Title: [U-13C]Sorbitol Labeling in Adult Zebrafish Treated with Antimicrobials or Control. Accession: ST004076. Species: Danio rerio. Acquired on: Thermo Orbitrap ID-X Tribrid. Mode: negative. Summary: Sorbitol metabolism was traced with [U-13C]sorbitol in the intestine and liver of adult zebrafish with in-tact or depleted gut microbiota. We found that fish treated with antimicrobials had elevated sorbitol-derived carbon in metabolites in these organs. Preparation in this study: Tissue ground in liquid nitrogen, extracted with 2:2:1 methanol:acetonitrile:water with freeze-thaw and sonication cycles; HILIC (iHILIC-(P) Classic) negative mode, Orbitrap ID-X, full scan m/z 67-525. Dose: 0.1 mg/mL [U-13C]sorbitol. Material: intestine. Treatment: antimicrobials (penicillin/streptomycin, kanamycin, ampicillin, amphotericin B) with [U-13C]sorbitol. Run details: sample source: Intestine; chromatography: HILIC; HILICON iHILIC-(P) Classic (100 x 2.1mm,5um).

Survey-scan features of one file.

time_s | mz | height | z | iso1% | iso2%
761 | 587.029 | 5.3e3 | 1 | 25 | -
761 | 121.039 | 3.8e3 | - | - | -
762 | 99.020 | 4.7e3 | - | - | -
762 | 201.027 | 4.2e3 | - | - | -
762 | 248.974 | 4.0e3 | - | - | -
763 | 89.025 | 1.4e5 | - | - | -
763 | 68.996 | 4.5e4 | - | - | -
763 | 78.959 | 2.3e4 | - | - | -
763 | 141.013 | 6.1e3 | - | - | -
764 | 114.936 | 2.9e4 | - | - | -
764 | 112.052 | 1.4e4 | 1 | 3 | -
764 | 147.030 | 5.5e3 | - | - | -
765 | 247.166 | 1.4e4 | - | - | -
765 | 255.233 | 2.1e4 | - | - | -
765 | 293.176 | 1.1e4 | 1 | 22 | -
765 | 142.996 | 3.9e3 | - | - | -
767 | 89.025 | 1.4e5 | - | - | -
767 | 125.900 | 3.9e4 | 1 | 2 | -
768 | 120.038 | 2.3e4 | 1 | 7 | -
768 | 103.040 | 3.0e4 | - | - | -
768 | 131.035 | 6.9e3 | - | - | -
768 | 124.041 | 4.2e3 | - | - | -
769 | 94.981 | 6.9e4 | - | - | -
769 | 76.970 | 4.5e3 | - | - | -
772 | 156.946 | 1.9e4 | - | - | -
772 | 78.959 | 2.1e4 | - | - | -
772 | 87.003 | 3.9e3 | - | - | -
773 | 270.101 | 5.2e3 | - | - | -
773 | 181.009 | 6.6e3 | - | - | -
774 | 123.902 | 1.1e5 | - | - | -
774 | 125.900 | 4.1e4 | - | - | -
774 | 114.936 | 3.7e4 | - | - | -
774 | 128.035 | 7.7e3 | - | - | -
775 | 75.009 | 9.3e3 | - | - | -
775 | 128.010 | 4.0e3 | - | - | -
776 | 156.946 | 2.0e4 | - | - | -
776 | 162.982 | 3.8e4 | - | - | -
777 | 99.006 | 4.9e4 | - | - | -
777 | 101.024 | 1.5e4 | - | - | -
778 | 115.040 | 5.5e3 | - | - | -
778 | 121.031 | 5.5e3 | - | - | -
778 | 572.114 | 9.1e3 | - | - | -
779 | 156.946 | 2.1e4 | - | - | -
779 | 141.013 | 4.5e3 | - | - | -
780 | 196.938 | 1.0e4 | - | - | -
781 | 146.966 | 1.1e5 | - | - | -
781 | 147.946 | 1.5e4 | - | - | -
781 | 89.024 | 1.4e5 | - | - | -
781 | 103.040 | 3.0e4 | - | - | -
781 | 402.995 | 1.7e4 | - | - | -
781 | 116.072 | 1.5e4 | - | - | -
782 | 182.989 | 1.1e5 | - | - | -
782 | 120.038 | 2.3e4 | 1 | 14 | -
782 | 143.991 | 7.7e3 | - | - | -
782 | 204.970 | 6.7e3 | - | - | -
782 | 278.941 | 5.3e3 | - | - | -
783 | 118.993 | 1.1e4 | - | - | -
783 | 87.009 | 9.9e3 | - | - | -
784 | 114.936 | 3.5e4 | - | - | -
784 | 127.898 | 5.0e3 | - | - | -
784 | 141.023 | 4.3e3 | - | - | -
785 | 73.030 | 2.6e4 | - | - | -
785 | 116.934 | 1.1e4 | - | - | -
785 | 174.992 | 4.8e3 | - | - | -
785 | 76.970 | 4.3e3 | - | - | -
787 | 112.999 | 6.8e3 | - | - | -
788 | 123.902 | 1.0e5 | - | - | -
788 | 68.996 | 3.7e4 | - | - | -
788 | 341.025 | 5.4e3 | - | - | -
788 | 149.944 | 5.3e3 | - | - | -
788 | 275.088 | 4.6e3 | - | - | -
789 | 88.040 | 1.1e4 | - | - | -
789 | 112.987 | 7.5e3 | - | - | -
789 | 129.056 | 6.5e3 | - | - | -
790 | 168.981 | 4.2e4 | 1 | 2 | -
790 | 123.902 | 9.9e4 | - | - | -
790 | 125.900 | 4.1e4 | 1 | 2 | -
790 | 120.038 | 1.8e4 | - | - | -
791 | 127.015 | 5.6e3 | - | - | -
791 | 272.000 | 3.8e3 | - | - | -
791 | 243.062 | 9.5e3 | - | - | -
792 | 261.073 | 1.5e4 | 1 | 13 | -
793 | 118.993 | 7.5e3 | - | - | -
793 | 121.031 | 4.4e3 | - | - | -
793 | 158.995 | 7.6e3 | - | - | -
793 | 250.039 | 5.9e3 | 1 | 12 | -
794 | 125.900 | 3.4e4 | - | - | -
794 | 132.868 | 6.0e3 | - | - | -
794 | 116.935 | 4.0e3 | - | - | -
794 | 89.025 | 1.3e5 | 1 | 1 | -
794 | 141.020 | 1.5e4 | - | - | -
794 | 78.959 | 1.2e4 | - | - | -
794 | 304.078 | 5.3e3 | - | - | -
795 | 156.986 | 1.4e4 | - | - | -
795 | 120.039 | 5.5e3 | - | - | -
795 | 112.999 | 4.3e3 | - | - | -
796 | 156.986 | 2.2e4 | - | - | -
796 | 83.025 | 4.9e3 | - | - | -
796 | 173.009 | 6.4e3 | - | - | -
798 | 89.025 | 7.1e4 | - | - | -
798 | 180.030 | 1.7e4 | 1 | 8 | -
798 | 247.057 | 7.8e3 | 1 | 12 | -
798 | 285.013 | 4.8e3 | - | - | -
798 | 157.026 | 4.2e3 | - | - | -
798 | 114.937 | 4.0e3 | - | - | -
799 | 229.046 | 3.9e3 | - | - | -
799 | 156.975 | 3.7e3 | - | - | -
799 | 179.046 | 6.0e3 | - | - | -
800 | 294.903 | 2.4e4 | - | - | -
800 | 263.475 | 6.2e3 | - | - | -
800 | 149.945 | 5.6e3 | - | - | -
800 | 103.041 | 5.3e3 | - | - | -
800 | 180.032 | 5.2e3 | - | - | -
800 | 114.980 | 1.7e4 | - | - | -
800 | 157.003 | 1.2e4 | - | - | -
800 | 156.981 | 9.1e3 | - | - | -
800 | 157.063 | 4.2e3 | - | - | -
801 | 78.959 | 6.9e4 | - | - | -
801 | 132.946 | 7.7e3 | - | - | -
801 | 293.486 | 5.1e3 | 2 | 29 | -
802 | 505.990 | 9.9e4 | 1 | 10 | 2
802 | 256.968 | 1.6e4 | - | - | -
802 | 159.965 | 5.3e3 | - | - | -
802 | 548.900 | 5.2e3 | - | - | -
802 | 296.901 | 4.9e3 | - | - | -
802 | 212.959 | 4.0e3 | - | - | -
802 | 310.935 | 6.4e4 | - | - | -
802 | 543.946 | 3.3e4 | 1 | 13 | -
802 | 142.975 | 2.8e4 | - | - | -
802 | 426.023 | 2.5e4 | 1 | 12 | -
802 | 392.881 | 1.3e4 | 1 | 12 | 32
802 | 581.901 | 1.0e4 | - | - | -
802 | 252.490 | 8.1e3 | 2 | 19 | -
803 | 408.912 | 2.3e4 | 1 | 8 | 31
803 | 312.933 | 1.2e4 | - | - | -
803 | 490.858 | 5.5e3 | - | - | -
803 | 97.977 | 4.4e3 | - | - | -
803 | 78.959 | 8.6e4 | - | - | -
803 | 450.923 | 3.8e4 | 1 | 9 | 27
803 | 212.957 | 8.2e3 | - | - | -
803 | 252.493 | 5.9e3 | 2 | 26 | -
803 | 143.971 | 4.8e3 | - | - | -
803 | 263.478 | 4.8e3 | - | - | -
804 | 158.970 | 2.5e4 | - | - | -
804 | 506.889 | 6.3e3 | - | - | -
804 | 452.902 | 6.3e3 | - | - | -
804 | 212.921 | 1.1e4 | - | - | -
804 | 174.967 | 8.2e3 | - | - | -
804 | 310.900 | 5.8e3 | - | - | -
804 | 119.038 | 5.0e3 | - | - | -
805 | 78.959 | 1.2e5 | - | - | -
805 | 176.962 | 1.3e4 | - | - | -
805 | 96.961 | 1.1e4 | - | - | -
805 | 255.971 | 9.3e3 | - | - | -
805 | 120.038 | 6.9e3 | - | - | -
805 | 310.880 | 4.7e3 | - | - | -
805 | 311.938 | 3.9e3 | - | - | -
805 | 156.995 | 1.4e5 | 1 | 4 | 46
805 | 508.843 | 8.3e3 | - | - | -
805 | 314.980 | 5.1e3 | - | - | -
805 | 506.845 | 3.5e4 | - | - | -
805 | 446.823 | 9.5e3 | - | - | -
805 | 428.831 | 7.9e3 | - | - | -
805 | 174.937 | 4.3e3 | - | - | -
805 | 354.927 | 4.0e3 | - | - | -
805 | 604.822 | 3.8e3 | - | - | -
806 | 156.996 | 5.3e4 | - | - | -
806 | 141.020 | 1.2e4 | - | - | -
806 | 544.801 | 8.0e3 | - | - | -
806 | 174.999 | 6.0e3 | - | - | -
806 | 222.944 | 4.9e3 | - | - | -
806 | 174.944 | 4.8e3 | - | - | -
806 | 112.052 | 3.9e3 | - | - | -
806 | 156.987 | 8.0e4 | - | - | -
806 | 184.986 | 2.5e4 | - | - | -
806 | 222.941 | 9.5e3 | - | - | -
806 | 256.949 | 8.8e3 | - | - | -
807 | 196.940 | 2.1e4 | - | - | -
807 | 562.766 | 1.0e4 | - | - | -
807 | 388.877 | 1.1e5 | - | - | -
807 | 464.789 | 3.8e4 | - | - | -
807 | 390.875 | 6.3e3 | - | - | -
807 | 157.949 | 5.6e3 | - | - | -
807 | 410.847 | 3.8e3 | - | - | -
807 | 351.925 | 3.7e3 | - | - | -
808 | 426.833 | 7.4e4 | 1 | 3 | -
808 | 157.000 | 1.7e4 | - | - | -
808 | 466.787 | 9.5e3 | - | - | -
808 | 274.932 | 7.5e3 | - | - | -
808 | 348.846 | 6.0e3 | - | - | -
808 | 507.848 | 4.0e3 | - | - | -
808 | 78.959 | 1.1e5 | - | - | -
808 | 214.911 | 4.9e4 | - | - | -
808 | 157.054 | 7.2e3 | - | - | -
808 | 354.925 | 5.9e3 | - | - | -
808 | 213.918 | 5.4e3 | - | - | -
809 | 158.994 | 5.6e4 | - | - | -
809 | 156.987 | 5.4e4 | - | - | -
809 | 158.996 | 1.1e4 | - | - | -
809 | 156.929 | 9.3e3 | - | - | -
